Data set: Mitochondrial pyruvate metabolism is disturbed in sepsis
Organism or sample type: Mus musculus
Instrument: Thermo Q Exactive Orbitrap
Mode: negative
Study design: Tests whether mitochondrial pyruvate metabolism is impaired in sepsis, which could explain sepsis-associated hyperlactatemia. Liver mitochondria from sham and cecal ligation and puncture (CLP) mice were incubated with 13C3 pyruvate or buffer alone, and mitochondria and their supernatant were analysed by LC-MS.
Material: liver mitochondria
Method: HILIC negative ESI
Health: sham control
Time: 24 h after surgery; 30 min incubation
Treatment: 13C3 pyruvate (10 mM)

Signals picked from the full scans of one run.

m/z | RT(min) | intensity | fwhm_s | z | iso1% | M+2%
199.097 | 22.14 | 8.0e5 | 29 | - | - | -
158.118 | 22.15 | 6.7e6 | 36 | 1 | 10 | -
125.061 | 22.15 | 2.0e6 | 51 | - | - | -
285.225 | 22.15 | 7.1e5 | 26 | - | - | -
325.248 | 22.15 | 4.9e5 | 28 | - | - | -
154.124 | 22.16 | 7.4e5 | 28 | - | - | -
230.102 | 22.21 | 5.3e6 | 19 | - | - | -
168.139 | 22.21 | 2.0e6 | 17 | 1 | 10 | -
273.181 | 22.21 | 6.2e5 | 24 | - | - | -
231.106 | 22.24 | 5.3e5 | 20 | - | - | -
268.118 | 22.26 | 3.3e6 | 51 | - | - | -
185.081 | 22.26 | 2.9e6 | 59 | 1 | 10 | -
201.124 | 22.26 | 1.4e6 | 20 | - | - | -
227.176 | 22.26 | 1.4e6 | 31 | 1 | 14 | -
130.944 | 22.27 | 1.3e7 | 10 | - | - | -
224.128 | 22.27 | 4.4e6 | 57 | - | - | -
196.061 | 22.27 | 4.3e6 | 16 | 1 | 9 | -
198.113 | 22.27 | 2.2e6 | 60 | - | - | -
382.548 | 22.27 | 2.1e6 | 14 | - | - | -
286.237 | 22.27 | 2.0e6 | 31 | 1 | 19 | -
174.113 | 22.28 | 1.3e6 | 31 | - | - | -
147.030 | 22.28 | 1.1e6 | 111 | - | - | -
226.108 | 22.31 | 1.6e6 | 59 | - | - | -
231.170 | 22.31 | 5.0e5 | 26 | - | - | -
766.105 | 22.32 | 3.0e6 | 14 | 1 | 28 | -
255.134 | 22.32 | 6.4e5 | 18 | - | - | -
225.132 | 22.32 | 5.5e5 | 39 | - | - | -
130.944 | 22.35 | 1.3e7 | 6 | - | - | -
240.123 | 22.35 | 4.9e6 | 78 | - | - | -
241.127 | 22.40 | 6.8e5 | 62 | - | - | -
142.087 | 22.43 | 3.9e6 | 28 | 1 | 8 | -
168.989 | 22.43 | 1.1e6 | 14 | - | - | -
237.160 | 22.43 | 9.6e5 | 16 | - | - | -
212.979 | 22.43 | 6.3e5 | 13 | - | - | -
314.268 | 22.46 | 7.8e5 | 17 | 1 | 24 | -
254.085 | 22.47 | 7.7e5 | 20 | - | - | -
213.124 | 22.48 | 2.6e6 | 17 | 1 | 10 | -
283.165 | 22.48 | 5.4e5 | 20 | - | - | -
130.944 | 22.50 | 1.5e7 | 17 | - | - | -
274.201 | 22.50 | 1.3e6 | 40 | - | - | -
99.009 | 22.50 | 1.1e6 | 17 | - | - | -
283.117 | 22.50 | 1.1e6 | 17 | - | - | -
209.118 | 22.52 | 7.9e5 | 25 | - | - | -
246.134 | 22.52 | 6.7e5 | 28 | - | - | -
116.928 | 22.53 | 1.1e7 | 96 | - | - | -
90.019 | 22.54 | 6.4e6 | 576 | - | - | -
266.139 | 22.54 | 1.4e6 | 28 | - | - | -
88.988 | 22.55 | 5.0e5 | 46 | - | - | -
270.243 | 22.58 | 5.6e6 | 30 | - | - | -
209.165 | 22.58 | 7.4e6 | 25 | 1 | 13 | -
201.076 | 22.58 | 1.9e6 | 20 | - | - | -
191.019 | 22.59 | 1.3e6 | 19 | - | - | -
810.122 | 22.61 | 5.2e6 | 13 | 1 | 25 | -
808.115 | 22.61 | 8.3e5 | 13 | - | - | -
832.104 | 22.63 | 5.0e5 | 14 | - | - | -
404.557 | 22.65 | 3.2e6 | 12 | - | - | -
405.059 | 22.65 | 6.7e5 | 11 | - | - | -
271.056 | 22.65 | 6.4e5 | 13 | - | - | -
185.129 | 22.70 | 1.3e6 | 23 | - | - | -
271.246 | 22.70 | 9.5e5 | 31 | - | - | -
209.129 | 22.71 | 6.6e5 | 22 | - | - | -
228.159 | 22.75 | 1.4e7 | 39 | 1 | 13 | -
130.944 | 22.75 | 1.4e7 | 8 | - | - | -
260.149 | 22.75 | 7.4e6 | 17 | 1 | 12 | -
264.123 | 22.76 | 1.2e6 | 21 | - | - | -
212.137 | 22.76 | 7.7e5 | 25 | - | - | -
278.115 | 22.79 | 1.3e6 | 19 | 1 | 15 | 34
99.009 | 22.79 | 8.7e5 | 5 | - | - | -
302.159 | 22.80 | 1.0e6 | 25 | 1 | 16 | -
358.057 | 22.80 | 6.4e5 | 17 | - | - | -
215.147 | 22.82 | 2.4e6 | 16 | - | - | -
142.095 | 22.83 | 1.7e6 | 21 | - | - | -
258.133 | 22.83 | 1.3e7 | 21 | - | - | -
139.113 | 22.83 | 6.5e5 | 16 | - | - | -
183.102 | 22.84 | 3.0e6 | 15 | - | - | -
284.185 | 22.84 | 2.9e6 | 20 | 1 | 17 | -
254.102 | 22.84 | 1.3e6 | 32 | - | - | -
127.076 | 22.85 | 4.9e6 | 26 | - | - | -
230.175 | 22.85 | 1.3e6 | 25 | 1 | 15 | -
178.087 | 22.85 | 1.0e6 | 24 | - | - | -
86.061 | 22.85 | 4.6e5 | 42 | - | - | -
113.061 | 22.86 | 2.6e6 | 26 | - | - | -
115.076 | 22.86 | 1.9e6 | 23 | - | - | -
330.154 | 22.86 | 7.1e5 | 17 | - | - | -
85.029 | 22.87 | 2.1e6 | 108 | - | - | -
210.077 | 22.88 | 1.1e7 | 14 | 1 | 12 | -
259.137 | 22.89 | 1.7e6 | 19 | - | - | -
450.071 | 22.90 | 9.5e5 | 15 | 2 | 30 | -
901.146 | 22.90 | 5.6e5 | 16 | - | - | -
327.263 | 22.92 | 2.0e6 | 18 | 1 | 19 | -
471.270 | 22.92 | 7.0e5 | 14 | 1 | 31 | -
438.197 | 22.93 | 4.8e5 | 13 | - | - | -
73.029 | 22.94 | 4.6e6 | 5 | - | - | -
328.047 | 22.95 | 6.9e5 | 17 | - | - | -
169.087 | 22.96 | 2.6e6 | 15 | - | - | -
156.139 | 22.96 | 1.8e6 | 17 | - | - | -
422.202 | 22.96 | 1.3e6 | 14 | - | - | -
125.097 | 22.96 | 8.1e5 | 26 | - | - | -
441.259 | 22.96 | 5.7e5 | 11 | - | - | -
237.123 | 22.96 | 5.5e5 | 18 | - | - | -
457.290 | 22.96 | 4.8e5 | 16 | - | - | -
455.275 | 22.97 | 1.4e6 | 15 | 1 | 25 | -
425.264 | 22.98 | 1.6e6 | 11 | 1 | 29 | -
294.131 | 22.98 | 9.6e5 | 14 | - | - | -
498.317 | 23.01 | 4.6e5 | 14 | - | - | -
128.108 | 23.02 | 1.3e7 | 3 | - | - | -
73.029 | 23.02 | 5.9e6 | 10 | - | - | -
188.092 | 23.02 | 2.0e6 | 40 | - | - | -
285.180 | 23.02 | 1.5e6 | 33 | - | - | -
441.296 | 23.02 | 1.1e6 | 13 | - | - | -
467.275 | 23.05 | 5.0e5 | 18 | - | - | -
415.243 | 23.05 | 4.9e5 | 11 | - | - | -
226.136 | 23.07 | 1.1e6 | 5 | - | - | -
116.928 | 23.07 | 1.0e7 | 172 | - | - | -
226.138 | 23.07 | 2.1e6 | 6 | - | - | -
461.262 | 23.07 | 4.8e5 | 10 | - | - | -
439.280 | 23.08 | 4.3e6 | 11 | 1 | 24 | -
469.291 | 23.08 | 2.4e6 | 13 | 1 | 22 | -
226.180 | 23.08 | 6.8e5 | 14 | - | - | -
511.338 | 23.08 | 6.6e5 | 18 | - | - | -
456.314 | 23.08 | 5.9e5 | 15 | - | - | -
239.147 | 23.08 | 5.4e5 | 79 | - | - | -
437.221 | 23.10 | 4.8e5 | 18 | - | - | -
220.133 | 23.11 | 7.4e5 | 21 | - | - | -
475.278 | 23.11 | 7.1e5 | 12 | 1 | 35 | -
453.295 | 23.12 | 8.5e6 | 12 | 1 | 26 | 4
455.311 | 23.12 | 1.9e6 | 15 | - | - | -
227.141 | 23.12 | 1.7e6 | 15 | - | - | -
322.131 | 23.12 | 1.5e6 | 17 | - | - | -
481.291 | 23.12 | 1.3e6 | 13 | - | - | -
165.055 | 23.12 | 6.2e5 | 15 | - | - | -
436.218 | 23.13 | 3.1e6 | 18 | - | - | -
308.146 | 23.13 | 1.9e6 | 16 | - | - | -
298.164 | 23.13 | 1.6e6 | 64 | 1 | 17 | -
512.333 | 23.13 | 5.3e5 | 13 | - | - | -
130.944 | 23.14 | 1.5e7 | 40 | - | - | -
209.105 | 23.14 | 1.0e6 | 30 | - | - | -
99.009 | 23.14 | 1.0e6 | 25 | - | - | -
241.107 | 23.14 | 5.7e5 | 48 | - | - | -
497.322 | 23.14 | 5.0e5 | 17 | - | - | -
262.120 | 23.14 | 4.8e5 | 17 | - | - | -
386.253 | 23.14 | 4.6e5 | 12 | - | - | -
238.144 | 23.15 | 3.5e6 | 78 | - | - | -
228.151 | 23.15 | 2.7e6 | 15 | 1 | 11 | -
580.433 | 23.16 | 6.4e5 | 11 | - | - | -
226.138 | 23.17 | 2.4e6 | 14 | - | - | -
228.148 | 23.17 | 2.0e6 | 16 | 1 | 15 | -
224.148 | 23.17 | 7.3e5 | 15 | - | - | -
493.327 | 23.18 | 4.7e5 | 23 | - | - | -
450.296 | 23.19 | 5.5e5 | 11 | - | - | -
260.149 | 23.20 | 1.0e7 | 17 | 1 | 13 | -
507.343 | 23.20 | 1.9e6 | 14 | 1 | 24 | -
354.062 | 23.20 | 1.1e6 | 14 | - | - | -
525.354 | 23.20 | 1.0e6 | 17 | 1 | 33 | -
172.134 | 23.20 | 5.8e5 | 20 | - | - | -
353.278 | 23.21 | 8.0e6 | 18 | 1 | 22 | -
223.144 | 23.21 | 4.9e6 | 20 | - | - | -
226.151 | 23.21 | 1.6e6 | 7 | - | - | -
129.092 | 23.21 | 1.5e6 | 51 | - | - | -
286.128 | 23.21 | 8.6e5 | 20 | - | - | -
271.165 | 23.21 | 5.3e5 | 31 | - | - | -
194.082 | 23.24 | 4.9e5 | 48 | - | - | -
270.242 | 23.25 | 5.5e6 | 20 | 1 | 18 | -
255.142 | 23.26 | 5.2e6 | 17 | 1 | 5 | -
201.113 | 23.26 | 1.8e6 | 19 | - | - | -
244.118 | 23.26 | 1.5e6 | 25 | - | - | -
328.247 | 23.26 | 9.9e5 | 24 | - | - | -
225.100 | 23.27 | 7.0e5 | 14 | - | - | -
262.180 | 23.28 | 9.1e5 | 28 | - | - | -
325.175 | 23.28 | 6.3e5 | 19 | - | - | -
539.333 | 23.28 | 4.8e5 | 16 | - | - | -
282.133 | 23.28 | 3.5e6 | 16 | - | - | -
315.118 | 23.30 | 6.8e5 | 17 | - | - | -
271.154 | 23.33 | 1.0e6 | 20 | - | - | -
372.201 | 23.34 | 9.2e5 | 24 | 1 | 21 | -
224.092 | 23.35 | 1.2e6 | 19 | - | - | -
283.136 | 23.35 | 5.8e5 | 17 | - | - | -
211.116 | 23.37 | 6.3e5 | 15 | - | - | -
314.195 | 23.39 | 2.2e6 | 20 | 1 | 19 | -
301.211 | 23.39 | 1.4e6 | 24 | - | - | -
99.009 | 23.40 | 9.2e5 | 10 | - | - | -
244.154 | 23.42 | 4.6e6 | 21 | - | - | -
180.103 | 23.42 | 2.1e6 | 19 | - | - | -
314.159 | 23.42 | 1.2e6 | 62 | 1 | 18 | -
300.143 | 23.42 | 1.0e6 | 44 | - | - | -
210.113 | 23.43 | 5.5e6 | 17 | - | - | -
258.170 | 23.44 | 9.8e5 | 36 | - | - | -
241.191 | 23.44 | 9.0e5 | 36 | - | - | -
185.118 | 23.44 | 8.2e5 | 30 | - | - | -
198.088 | 23.44 | 6.6e5 | 14 | - | - | -
139.076 | 23.48 | 4.9e6 | 19 | - | - | -
245.158 | 23.48 | 6.3e5 | 17 | - | - | -
282.206 | 23.50 | 1.3e6 | 36 | - | - | -
379.294 | 23.52 | 1.2e6 | 17 | - | - | -
196.097 | 23.52 | 1.9e6 | 32 | 1 | 11 | -
99.009 | 23.53 | 9.8e5 | 18 | - | - | -
343.258 | 23.54 | 2.5e6 | 32 | 1 | 21 | -
339.299 | 23.54 | 1.3e6 | 29 | - | - | -
251.115 | 23.54 | 8.5e5 | 18 | - | - | -
130.944 | 23.55 | 1.4e7 | 23 | - | - | -
